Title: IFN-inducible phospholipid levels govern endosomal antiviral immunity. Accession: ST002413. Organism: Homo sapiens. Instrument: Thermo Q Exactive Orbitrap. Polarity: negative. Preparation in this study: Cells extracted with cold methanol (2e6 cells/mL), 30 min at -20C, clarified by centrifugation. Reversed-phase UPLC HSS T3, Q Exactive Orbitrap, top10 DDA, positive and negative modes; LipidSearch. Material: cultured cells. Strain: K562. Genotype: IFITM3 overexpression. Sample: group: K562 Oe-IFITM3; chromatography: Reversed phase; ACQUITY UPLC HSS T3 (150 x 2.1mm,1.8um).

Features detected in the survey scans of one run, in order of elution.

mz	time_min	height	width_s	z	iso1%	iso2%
382.132	5.05	2.5e4	17	-	-	-
321.175	5.05	1.4e4	7	-	-	-
179.716	5.05	5.3e3	26	-	-	-
380.161	5.05	4.1e3	8	-	-	-
209.005	5.05	3.8e3	16	-	-	-
211.146	5.06	4.3e3	4	-	-	-
445.202	5.07	3.4e4	4	1	21	-
421.157	5.07	1.3e4	4	-	-	-
229.182	5.07	6.8e3	15	-	-	-
452.956	5.07	4.0e3	6	-	-	-
431.185	5.08	2.4e4	4	1	24	-
448.176	5.08	1.1e4	4	-	-	-
277.186	5.08	1.1e4	25	-	-	-
255.247	5.08	5.7e3	5	-	-	-
296.901	5.08	3.8e3	9	-	-	-
225.114	5.09	4.0e3	12	-	-	-
258.902	5.10	4.4e3	11	-	-	-
208.940	5.10	4.0e3	4	-	-	-
220.914	5.13	4.8e3	27	-	-	-
150.067	5.13	2.2e4	3	-	-	-
316.980	5.13	5.3e3	21	-	-	-
210.932	5.13	4.4e3	26	-	-	-
833.615	5.13	4.2e3	9	-	-	-
276.942	5.15	4.2e3	28	-	-	-
467.969	5.15	3.8e3	14	-	-	-
208.109	5.16	4.1e3	12	-	-	-
339.328	5.16	3.9e3	5	-	-	-
295.139	5.16	3.8e3	29	-	-	-
255.223	5.17	4.4e3	7	-	-	-
150.067	5.19	2.0e4	10	-	-	-
246.982	5.19	7.0e3	48	-	-	-
203.094	5.19	5.4e3	26	-	-	-
188.083	5.19	4.5e3	25	-	-	-
398.984	5.19	4.0e3	13	-	-	-
1365.978	5.20	5.7e3	14	-	-	-
221.082	5.20	4.3e3	51	-	-	-
452.956	5.20	4.2e3	20	-	-	-
385.966	5.21	4.9e3	10	-	-	-
153.055	5.21	4.0e3	19	-	-	-
295.229	5.22	1.5e4	8	1	25	-
170.118	5.22	4.3e3	21	-	-	-
1380.995	5.22	4.1e3	14	-	-	-
311.136	5.22	4.1e3	8	-	-	-
268.237	5.22	3.8e3	26	-	-	-
293.214	5.23	4.7e3	41	-	-	-
249.079	5.24	3.8e3	14	-	-	-
453.953	5.24	3.7e3	30	-	-	-
342.130	5.25	4.2e3	35	-	-	-
276.993	5.25	3.9e3	17	-	-	-
228.169	5.25	3.7e3	25	-	-	-
461.154	5.26	4.1e3	14	-	-	-
197.021	5.26	4.0e3	27	-	-	-
836.548	5.26	3.8e3	6	-	-	-
238.949	5.26	3.7e3	9	-	-	-
275.170	5.28	1.4e4	5	-	-	-
216.124	5.28	5.1e3	7	-	-	-
154.098	5.28	3.9e3	20	-	-	-
283.139	5.29	4.5e3	21	-	-	-
242.185	5.29	4.1e3	20	-	-	-
387.028	5.30	4.4e3	36	-	-	-
284.196	5.30	4.3e3	47	-	-	-
270.944	5.30	4.0e3	5	-	-	-
428.876	5.31	4.2e3	15	-	-	-
165.103	5.32	4.0e3	15	-	-	-
281.213	5.34	6.9e3	54	-	-	-
255.248	5.35	5.9e3	4	-	-	-
237.187	5.35	4.1e3	29	-	-	-
1281.003	5.36	4.8e3	24	-	-	-
222.125	5.36	4.2e3	28	-	-	-
502.140	5.36	4.1e3	7	-	-	-
430.872	5.36	3.7e3	8	-	-	-
399.981	5.36	3.7e3	14	-	-	-
222.114	5.37	4.9e3	22	-	-	-
298.240	5.37	4.0e3	3	-	-	-
394.153	5.38	1.3e4	3	-	-	-
437.269	5.38	4.3e3	34	-	-	-
202.099	5.38	4.0e3	9	-	-	-
265.218	5.38	3.8e3	12	-	-	-
564.132	5.39	4.5e3	8	-	-	-
153.055	5.39	4.4e3	36	-	-	-
501.137	5.40	1.0e4	10	-	-	-
700.531	5.40	3.7e3	6	-	-	-
203.930	5.41	3.9e3	5	-	-	-
381.011	5.41	3.8e3	21	-	-	-
284.992	5.42	7.9e3	42	-	-	-
239.872	5.42	5.2e3	33	3	70	-
1165.990	5.42	4.6e3	11	-	-	-
234.983	5.42	4.3e3	16	-	-	-
195.139	5.43	5.3e3	63	-	-	-
327.256	5.43	4.8e3	19	-	-	-
170.082	5.43	4.5e3	24	-	-	-
186.122	5.43	4.2e3	19	-	-	-
569.136	5.44	5.5e3	18	-	-	-
213.016	5.44	5.4e3	24	-	-	-
209.850	5.44	4.5e3	34	-	-	-
206.851	5.45	5.2e3	36	-	-	-
834.624	5.45	5.2e3	3	-	-	-
276.993	5.45	5.0e3	11	-	-	-
184.098	5.45	3.9e3	36	-	-	-
311.136	5.45	3.8e3	8	-	-	-
163.040	5.45	3.8e3	9	-	-	-
257.213	5.47	7.4e3	33	-	-	-
166.993	5.47	4.3e3	4	-	-	-
220.914	5.47	4.3e3	42	-	-	-
250.146	5.47	3.9e3	4	-	-	-
321.221	5.48	7.0e3	4	-	-	-
203.930	5.48	5.6e3	5	-	-	-
150.067	5.49	1.7e4	4	-	-	-
395.153	5.49	6.8e3	16	-	-	-
455.144	5.49	4.9e3	18	-	-	-
225.125	5.49	4.2e3	12	-	-	-
154.098	5.49	3.9e3	25	-	-	-
431.129	5.50	6.0e3	20	-	-	-
384.968	5.50	5.2e3	38	-	-	-
248.141	5.50	4.7e3	6	-	-	-
255.223	5.50	4.6e3	20	-	-	-
217.110	5.50	4.4e3	7	-	-	-
180.856	5.50	3.8e3	29	-	-	-
238.949	5.50	3.8e3	6	-	-	-
411.096	5.51	1.5e4	18	-	-	-
370.132	5.51	5.3e3	13	-	-	-
205.160	5.51	4.5e3	33	-	-	-
312.192	5.51	4.3e3	6	-	-	-
551.163	5.51	4.1e3	13	-	-	-
198.114	5.51	3.8e3	7	-	-	-
272.862	5.51	3.8e3	20	-	-	-
393.210	5.52	1.4e4	18	-	-	-
487.133	5.52	6.6e3	15	-	-	-
1465.972	5.52	5.0e3	13	-	-	-
469.160	5.53	8.8e3	14	-	-	-
319.229	5.53	8.0e3	6	-	-	-
623.347	5.53	7.8e3	11	-	-	-
474.115	5.53	5.3e3	20	-	-	-
436.140	5.53	4.2e3	17	-	-	-
217.009	5.53	4.1e3	119	-	-	-
314.169	5.54	3.5e4	16	1	13	-
311.155	5.54	2.7e4	15	-	-	-
475.177	5.54	1.1e4	17	-	-	-
334.168	5.54	1.0e4	3	-	-	-
303.962	5.54	6.3e3	71	-	-	-
311.140	5.54	6.1e3	18	-	-	-
223.020	5.54	5.0e3	79	-	-	-
239.060	5.54	4.4e3	8	-	-	-
412.098	5.54	4.3e3	16	-	-	-
537.147	5.54	4.3e3	9	-	-	-
297.145	5.54	4.0e3	12	-	-	-
370.952	5.54	3.9e3	9	-	-	-
451.088	5.55	1.2e4	11	-	-	-
646.332	5.55	5.4e3	9	-	-	-
160.912	5.55	5.3e3	17	-	-	-
150.056	5.55	4.9e3	61	-	-	-
202.099	5.55	4.8e3	6	-	-	-
168.836	5.55	4.7e3	22	-	-	-
557.180	5.55	4.6e3	11	-	-	-
209.005	5.55	4.6e3	35	-	-	-
237.951	5.55	4.3e3	67	-	-	-
182.082	5.55	4.2e3	12	-	-	-
227.042	5.55	4.0e3	9	-	-	-
227.208	5.55	3.9e3	52	-	-	-
321.212	5.56	6.9e3	3	-	-	-
478.151	5.56	5.6e3	18	-	-	-
416.024	5.56	5.2e3	35	-	-	-
475.214	5.56	4.4e3	13	-	-	-
249.079	5.56	4.0e3	9	-	-	-
227.196	5.56	3.7e3	32	-	-	-
162.035	5.56	2.4e4	18	-	-	-
232.966	5.56	5.1e3	74	-	-	-
165.103	5.56	4.6e3	17	-	-	-
309.281	5.56	4.4e3	8	-	-	-
358.996	5.56	3.7e3	11	-	-	-
183.011	5.57	2.4e4	17	-	-	-
369.129	5.57	1.9e4	16	-	-	-
150.067	5.57	1.7e4	6	-	-	-
394.177	5.57	1.5e4	15	-	-	-
194.082	5.57	1.3e4	6	-	-	-
645.329	5.57	1.1e4	12	-	-	-
371.126	5.57	8.5e3	14	-	-	-
461.160	5.57	8.3e3	16	-	-	-
409.147	5.57	7.8e3	17	-	-	-
488.131	5.57	6.3e3	17	-	-	-
243.900	5.57	6.2e3	13	-	-	-
204.114	5.57	6.1e3	34	-	-	-
305.025	5.57	5.9e3	26	-	-	-
433.166	5.57	5.0e3	15	-	-	-
395.132	5.57	4.7e3	12	-	-	-
791.603	5.57	4.7e3	16	-	-	-
192.856	5.57	4.3e3	8	-	-	-
212.104	5.57	4.3e3	6	-	-	-
473.117	5.57	4.2e3	13	-	-	-
385.966	5.58	5.2e3	34	-	-	-
228.169	5.58	4.5e3	32	-	-	-
288.949	5.58	4.4e3	27	-	-	-
223.171	5.58	4.2e3	18	-	-	-
167.107	5.58	3.9e3	5	-	-	-
399.981	5.58	3.7e3	9	-	-	-
291.201	5.59	7.0e3	14	-	-	-
398.143	5.59	5.3e3	10	-	-	-
311.136	5.59	5.1e3	11	-	-	-
232.062	5.59	3.9e3	7	-	-	-
556.118	5.60	4.1e3	7	-	-	-
315.182	5.60	4.1e3	10	-	-	-
234.982	5.60	4.0e3	6	-	-	-
481.126	5.60	3.7e3	12	-	-	-
202.026	5.61	4.5e3	11	-	-	-
384.968	5.61	4.5e3	12	-	-	-
423.184	5.61	4.2e3	15	-	-	-
438.180	5.62	5.0e3	3	-	-	-
271.193	5.62	4.9e3	46	-	-	-
339.328	5.62	4.4e3	33	-	-	-
172.098	5.62	4.2e3	31	-	-	-
570.135	5.62	4.0e3	18	-	-	-
186.122	5.62	3.8e3	36	-	-	-
299.007	5.64	6.4e3	48	-	-	-
192.959	5.64	5.1e3	68	-	-	-
265.218	5.64	4.1e3	4	-	-	-
393.286	5.64	4.0e3	11	-	-	-
170.118	5.64	3.9e3	22	-	-	-
358.996	5.65	4.1e3	10	-	-	-
200.137	5.65	4.0e3	14	-	-	-
469.268	5.66	4.5e3	8	-	-	-
195.114	5.66	4.0e3	25	-	-	-
150.067	5.67	2.2e4	3	-	-	-
295.265	5.67	4.4e3	34	-	-	-
237.187	5.67	4.3e3	38	-	-	-
194.989	5.67	3.9e3	10	-	-	-
188.083	5.67	3.8e3	6	-	-	-
182.082	5.67	3.7e3	6	-	-	-
713.184	5.69	7.1e3	5	-	-	-
285.245	5.69	4.6e3	41	-	-	-
233.868	5.69	4.5e3	14	-	-	-
466.971	5.69	3.9e3	3	-	-	-
211.098	5.70	4.0e3	6	-	-	-
387.028	5.70	3.8e3	11	-	-	-
207.114	5.70	3.7e3	6	-	-	-
371.950	5.70	3.7e3	10	-	-	-
150.067	5.71	1.8e4	7	-	-	-
309.281	5.71	3.9e3	19	-	-	-
452.956	5.72	4.8e3	23	-	-	-
345.246	5.72	4.5e3	6	-	-	-
240.206	5.72	4.0e3	18	-	-	-
193.098	5.72	3.7e3	4	-	-	-
313.080	5.73	3.4e4	3	1	21	14
297.048	5.73	1.6e4	4	-	-	-
370.952	5.73	4.6e3	6	-	-	-
700.531	5.74	4.7e3	7	-	-	-
255.089	5.74	4.7e3	16	-	-	-
185.911	5.74	3.9e3	16	-	-	-
202.099	5.74	3.9e3	2	-	-	-
255.223	5.75	4.3e3	9	-	-	-
204.904	5.75	3.9e3	4	-	-	-
295.139	5.76	3.8e3	15	-	-	-
289.947	5.77	5.7e3	45	-	-	-
181.947	5.77	4.4e3	16	-	-	-
331.001	5.78	3.7e3	8	-	-	-
461.155	5.78	5.4e3	24	-	-	-
319.229	5.78	4.4e3	3	-	-	-
1465.970	5.78	3.9e3	4	-	-	-
297.208	5.79	4.8e3	10	-	-	-
194.989	5.79	3.8e3	19	-	-	-
345.245	5.80	5.2e3	3	-	-	-
366.995	5.80	4.1e3	13	-	-	-
314.970	5.81	4.0e3	9	-	-	-
439.938	5.81	4.0e3	9	-	-	-
188.083	5.81	3.8e3	4	-	-	-
384.968	5.83	4.7e3	19	-	-	-
271.193	5.83	4.1e3	14	-	-	-
317.978	5.84	4.3e3	7	-	-	-
150.067	5.85	1.6e4	7	-	-	-
241.120	5.85	4.6e3	29	-	-	-
714.547	5.88	4.5e3	22	-	-	-
233.868	5.88	4.1e3	4	-	-	-
165.103	5.88	3.7e3	16	-	-	-
236.105	5.89	4.2e3	5	-	-	-
301.240	5.89	3.7e3	8	-	-	-
295.229	5.90	1.6e4	50	-	-	-
211.064	5.90	5.0e3	64	-	-	-
210.932	5.90	4.9e3	22	-	-	-
393.286	5.90	4.5e3	10	-	-	-
239.872	5.90	4.2e3	16	-	-	-
849.644	5.90	4.1e3	7	-	-	-
315.183	5.90	3.8e3	10	-	-	-
529.307	5.91	3.2e4	3	1	22	-
1380.997	5.91	4.8e3	15	-	-	-
206.981	5.91	3.8e3	7	-	-	-
222.125	5.92	4.0e3	4	-	-	-
253.146	5.93	4.8e3	101	-	-	-
255.223	5.93	4.7e3	15	-	-	-
573.334	5.94	1.8e4	4	1	26	-
217.110	5.94	4.8e3	5	-	-	-
297.208	5.94	4.7e3	5	-	-	-
335.191	5.95	1.2e4	4	-	-	-
617.360	5.95	1.0e4	4	-	-	-
242.185	5.95	4.5e3	35	-	-	-
162.940	5.95	4.5e3	10	-	-	-
228.169	5.95	4.1e3	3	-	-	-
661.386	5.96	6.0e3	4	-	-	-
366.995	5.96	4.4e3	7	-	-	-
171.027	5.96	4.4e3	33	-	-	-
299.224	5.97	8.9e3	21	-	-	-
526.317	5.97	5.6e3	2	-	-	-
268.237	5.97	4.4e3	43	-	-	-
216.125	5.97	4.4e3	30	-	-	-
491.361	5.97	4.3e3	9	-	-	-
373.012	5.97	4.2e3	27	-	-	-
196.994	5.98	4.5e3	5	-	-	-
835.629	5.99	4.5e3	15	-	-	-
337.186	6.00	3.6e4	32	1	21	-
378.158	6.00	1.7e4	4	-	-	-
227.196	6.00	3.8e3	21	-	-	-
790.560	6.00	3.8e3	18	-	-	-
296.261	6.01	4.3e3	13	-	-	-
299.161	6.02	4.3e3	20	-	-	-
216.998	6.02	3.7e3	19	-	-	-
247.171	6.03	6.8e3	4	-	-	-
421.933	6.03	3.8e3	7	-	-	-
288.949	6.04	6.3e3	30	-	-	-
192.103	6.04	4.6e3	22	-	-	-
223.171	6.04	4.5e3	10	-	-	-
271.193	6.04	4.2e3	4	-	-	-
255.089	6.05	4.8e3	4	-	-	-
309.281	6.05	4.5e3	4	-	-	-
557.335	6.05	4.3e3	7	-	-	-
297.145	6.05	4.2e3	26	-	-	-
819.598	6.06	5.3e3	18	-	-	-
325.795	6.06	5.2e3	9	-	-	-
165.837	6.06	4.2e3	13	-	-	-
153.092	6.06	4.2e3	12	-	-	-
217.879	6.07	6.3e3	14	-	-	-
217.076	6.07	5.4e3	17	-	-	-
370.952	6.07	5.4e3	42	-	-	-
172.830	6.07	4.9e3	16	-	-	-
236.141	6.07	4.9e3	20	-	-	-
265.182	6.07	4.9e3	9	-	-	-
221.155	6.07	4.9e3	34	-	-	-
325.223	6.07	4.3e3	7	-	-	-
228.169	6.07	3.8e3	23	-	-	-
429.335	6.08	2.6e4	5	1	28	-
415.320	6.08	2.2e4	5	-	-	-
201.859	6.08	6.0e3	23	-	-	-
465.129	6.08	4.8e3	17	-	-	-
157.051	6.08	4.6e3	17	-	-	-
229.110	6.08	3.9e3	19	-	-	-
397.152	6.08	3.7e3	4	-	-	-
498.265	6.09	2.3e4	3	-	-	-
385.142	6.09	9.0e3	14	-	-	-
283.139	6.09	5.4e3	56	-	-	-
295.139	6.09	4.2e3	4	-	-	-
194.082	6.09	4.2e3	14	-	-	-
373.012	6.09	3.7e3	12	-	-	-
407.226	6.10	1.5e4	13	-	-	-
393.251	6.10	1.4e4	4	-	-	-
465.104	6.10	1.2e4	14	1	39	-
381.115	6.10	1.0e4	8	-	-	-
176.930	6.10	6.0e3	89	-	-	-
584.150	6.10	5.9e3	7	-	-	-
445.146	6.10	5.9e3	12	-	-	-
258.902	6.10	5.9e3	16	-	-	-
150.889	6.10	4.8e3	36	-	-	-
805.582	6.10	4.6e3	13	-	-	-
437.199	6.10	4.3e3	14	-	-	-
551.163	6.10	3.9e3	9	-	-	-
296.233	6.10	3.7e3	3	-	-	-
407.267	6.11	3.1e4	3	1	26	-
183.012	6.11	2.7e4	15	-	-	-
200.859	6.11	2.4e4	29	-	-	-
383.145	6.11	2.1e4	13	-	-	-
283.229	6.11	1.5e4	107	-	-	-
475.177	6.11	1.2e4	11	-	-	-
501.149	6.11	7.4e3	13	-	-	-
385.173	6.11	7.3e3	19	-	-	-
210.849	6.11	7.0e3	6	-	-	-
465.147	6.11	6.1e3	14	-	-	-
507.150	6.11	5.8e3	12	-	-	-
570.135	6.11	5.0e3	10	-	-	-
311.189	6.11	4.9e3	12	-	-	-
371.950	6.11	4.4e3	13	-	-	-
211.098	6.11	3.8e3	3	-	-	-
831.635	6.11	3.8e3	10	-	-	-
425.112	6.12	1.9e4	12	1	31	-
673.361	6.12	1.4e4	9	1	46	-
423.163	6.12	9.0e3	12	-	-	-
483.175	6.12	8.6e3	11	-	-	-
502.147	6.12	7.5e3	10	-	-	-
611.039	6.12	6.8e3	2	-	-	-
163.840	6.12	4.9e3	12	-	-	-
208.849	6.12	4.5e3	5	-	-	-
214.153	6.12	4.4e3	25	-	-	-
447.182	6.12	4.3e3	5	-	-	-
165.103	6.12	4.2e3	6	-	-	-
192.114	6.12	3.7e3	14	-	-	-
408.192	6.13	1.6e4	11	-	-	-
238.871	6.13	9.5e3	36	-	-	-
651.379	6.13	7.8e3	12	-	-	-
492.167	6.13	7.6e3	11	-	-	-
209.850	6.13	6.3e3	13	-	-	-
468.122	6.13	6.0e3	9	-	-	-
239.872	6.13	5.3e3	51	-	-	-
600.334	6.13	5.2e3	3	-	-	-
209.155	6.13	4.9e3	36	-	-	-
269.152	6.13	4.9e3	28	-	-	-
